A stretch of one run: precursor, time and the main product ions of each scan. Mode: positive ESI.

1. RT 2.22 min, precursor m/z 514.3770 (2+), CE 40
466.290 (552), 207.206 (497), 89.061 (999), 87.045 (603)

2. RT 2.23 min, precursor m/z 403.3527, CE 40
301.785 (999), 145.646 (524), 120.456 (503), 107.087 (572), 107.024 (509), 87.550 (550)

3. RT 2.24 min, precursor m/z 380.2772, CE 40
301.790 (720), 242.294 (459), 222.148 (736), 195.124 (892), 193.145 (474), 142.906 (503), 126.008 (426), 94.027 (556), 89.061 (999), 81.020 (610), 63.096 (466), 59.888 (426)

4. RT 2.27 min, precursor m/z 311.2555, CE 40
311.256 (999), 301.802 (78), 188.510 (55), 86.213 (60), 80.209 (49), 78.240 (47), 69.941 (48), 58.551 (50)

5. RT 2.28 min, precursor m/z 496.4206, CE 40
301.809 (309), 283.176 (999), 184.074 (660), 133.087 (470), 104.108 (345), 89.060 (999), 86.097 (306)

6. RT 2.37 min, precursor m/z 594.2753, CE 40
541.174 (216), 526.291 (999), 465.234 (907), 374.081 (187), 322.218 (182), 301.797 (332), 264.703 (183), 167.981 (364), 124.938 (391)

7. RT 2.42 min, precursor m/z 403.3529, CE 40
253.214 (53), 171.138 (999), 73.029 (88), 72.094 (56), 57.071 (300)

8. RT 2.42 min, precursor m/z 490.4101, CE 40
141.994 (79), 115.125 (72), 99.935 (65), 88.113 (999)

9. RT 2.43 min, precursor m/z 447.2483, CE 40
447.249 (999), 301.799 (162), 198.880 (82), 148.998 (92)

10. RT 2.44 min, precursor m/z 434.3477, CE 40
301.798 (282), 171.138 (351), 154.984 (172), 126.038 (999)

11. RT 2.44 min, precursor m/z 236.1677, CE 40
236.167 (396), 171.120 (154), 133.105 (178), 105.074 (175), 104.071 (999), 78.096 (66), 57.040 (56), 56.050 (400)

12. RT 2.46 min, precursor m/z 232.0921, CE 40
232.092 (999), 216.224 (43), 84.483 (36), 82.534 (39)

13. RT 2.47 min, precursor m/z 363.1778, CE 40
363.178 (999), 336.327 (61), 301.789 (75), 93.001 (59), 90.977 (56)

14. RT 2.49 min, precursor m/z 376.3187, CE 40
376.319 (999), 308.031 (67), 301.812 (129), 301.774 (137), 55.939 (58)

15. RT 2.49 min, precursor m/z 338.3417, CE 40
338.341 (999), 321.313 (311), 301.809 (423), 289.053 (349), 101.060 (314), 97.102 (300), 83.086 (439), 81.071 (363), 71.086 (363), 69.071 (779), 57.071 (482), 55.055 (336)

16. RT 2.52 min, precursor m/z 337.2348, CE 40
337.234 (999), 301.791 (171), 297.742 (101), 291.122 (108), 291.036 (101), 53.911 (92)

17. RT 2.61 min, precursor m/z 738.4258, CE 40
102.128 (999), 85.102 (48), 60.082 (75)

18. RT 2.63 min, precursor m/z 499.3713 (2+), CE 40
764.137 (155), 579.077 (163), 314.050 (140), 301.807 (507), 279.727 (169), 211.306 (160), 201.435 (173), 199.127 (232), 177.113 (293), 136.470 (148), 133.087 (422), 103.444 (153), 89.060 (999), 73.030 (278), 71.086 (247)

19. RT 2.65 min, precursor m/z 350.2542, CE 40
350.255 (442), 301.785 (230), 218.157 (283), 216.931 (106), 171.120 (999), 143.089 (201), 135.084 (192), 133.105 (928), 115.094 (160), 113.061 (115), 109.033 (130), 105.074 (932), 97.031 (101), 87.064 (160), 77.043 (125)

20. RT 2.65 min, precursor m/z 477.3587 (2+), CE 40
867.649 (156), 416.987 (139), 301.798 (429), 215.596 (178), 177.113 (218), 146.946 (135), 143.257 (136), 140.484 (118), 133.086 (369), 89.060 (999), 73.029 (150), 71.087 (345)

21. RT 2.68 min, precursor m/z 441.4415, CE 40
301.809 (102), 301.773 (86), 88.113 (999), 57.011 (40)

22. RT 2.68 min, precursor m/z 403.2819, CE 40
403.282 (999), 301.812 (91), 301.779 (119), 193.165 (63)

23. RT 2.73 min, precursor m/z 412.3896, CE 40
301.778 (25), 113.060 (26), 59.061 (999)

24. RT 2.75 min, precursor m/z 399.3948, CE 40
319.302 (509), 301.788 (999), 263.262 (307), 200.238 (321), 83.087 (456), 67.055 (394)

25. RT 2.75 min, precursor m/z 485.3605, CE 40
485.360 (999), 249.241 (54), 207.740 (61), 195.679 (59), 102.129 (92), 91.199 (51), 89.565 (60), 84.374 (57), 75.540 (63), 74.856 (58), 70.437 (60), 55.633 (53), 54.207 (52)

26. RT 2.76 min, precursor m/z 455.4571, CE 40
301.781 (180), 249.503 (130), 102.128 (999), 88.223 (127), 86.913 (108), 69.457 (104), 61.123 (121), 52.500 (106)

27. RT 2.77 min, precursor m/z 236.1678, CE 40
236.167 (572), 177.091 (92), 171.120 (182), 135.084 (103), 105.074 (192), 104.071 (999), 56.051 (423)

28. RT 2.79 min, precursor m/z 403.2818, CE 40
403.282 (999), 147.631 (73), 113.184 (98), 86.017 (73), 77.312 (80), 75.238 (70), 71.853 (69)

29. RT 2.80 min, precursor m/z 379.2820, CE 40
379.283 (999), 340.753 (90), 301.777 (100), 158.183 (96), 136.859 (76)

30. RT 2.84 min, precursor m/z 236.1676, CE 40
236.168 (701), 201.853 (137), 171.120 (210), 152.069 (143), 133.105 (203), 119.128 (159), 104.071 (999), 87.075 (135), 75.923 (131), 56.050 (468)

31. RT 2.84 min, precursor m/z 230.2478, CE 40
2248.972 (144), 1381.674 (169), 1135.770 (141), 562.014 (139), 384.239 (148), 301.796 (251), 230.248 (999)

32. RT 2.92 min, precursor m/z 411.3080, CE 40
411.308 (999), 311.238 (93), 301.776 (87), 80.958 (72), 50.989 (67)

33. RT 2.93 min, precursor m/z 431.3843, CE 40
301.807 (999), 157.702 (833), 144.659 (868), 109.212 (847), 91.209 (711), 79.382 (793), 60.034 (776)

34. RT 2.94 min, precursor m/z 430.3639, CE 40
301.809 (999), 281.512 (989), 188.220 (905), 184.148 (925)

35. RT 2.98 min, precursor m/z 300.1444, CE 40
300.145 (999), 282.134 (46), 117.941 (24), 106.066 (472), 93.058 (69)

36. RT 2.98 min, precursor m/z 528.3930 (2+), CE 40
840.500 (158), 619.750 (198), 363.237 (170), 341.693 (153), 301.798 (351), 293.073 (152), 243.501 (156), 196.727 (143), 133.087 (490), 102.128 (163), 89.060 (999), 82.260 (143), 73.030 (165)

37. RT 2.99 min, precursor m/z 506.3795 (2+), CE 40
985.154 (166), 835.470 (170), 447.804 (140), 400.414 (136), 301.795 (467), 237.741 (147), 221.139 (185), 214.187 (131), 201.748 (141), 183.749 (151), 182.729 (128), 177.112 (252), 160.800 (131), 152.443 (133), 133.086 (498), 112.581 (140), 102.128 (148), 89.060 (999), 88.113 (260), 87.045 (209), 81.618 (118), 73.065 (140), 73.029 (227), 71.087 (140)

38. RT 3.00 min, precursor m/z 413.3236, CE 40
413.324 (999), 301.800 (10)

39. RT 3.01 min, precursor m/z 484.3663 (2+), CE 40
757.588 (135), 269.288 (124), 264.925 (114), 221.138 (126), 177.113 (307), 148.814 (111), 133.086 (555), 126.446 (133), 124.092 (111), 102.129 (200), 94.306 (110), 89.060 (999), 88.113 (127), 85.102 (172), 73.029 (314), 71.086 (210)

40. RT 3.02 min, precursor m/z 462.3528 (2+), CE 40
301.788 (433), 199.125 (274), 177.113 (326), 133.087 (549), 128.790 (113), 111.081 (145), 95.839 (122), 89.060 (999), 88.113 (213), 87.045 (123), 73.029 (230), 71.087 (266)

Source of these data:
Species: Homo sapiens
Instrument: Thermo Q Exactive HF hybrid Orbitrap
Material: A549 cells
Time: 4 days
Strain: A549
Treatment: mock infection (DMEM only)
Title: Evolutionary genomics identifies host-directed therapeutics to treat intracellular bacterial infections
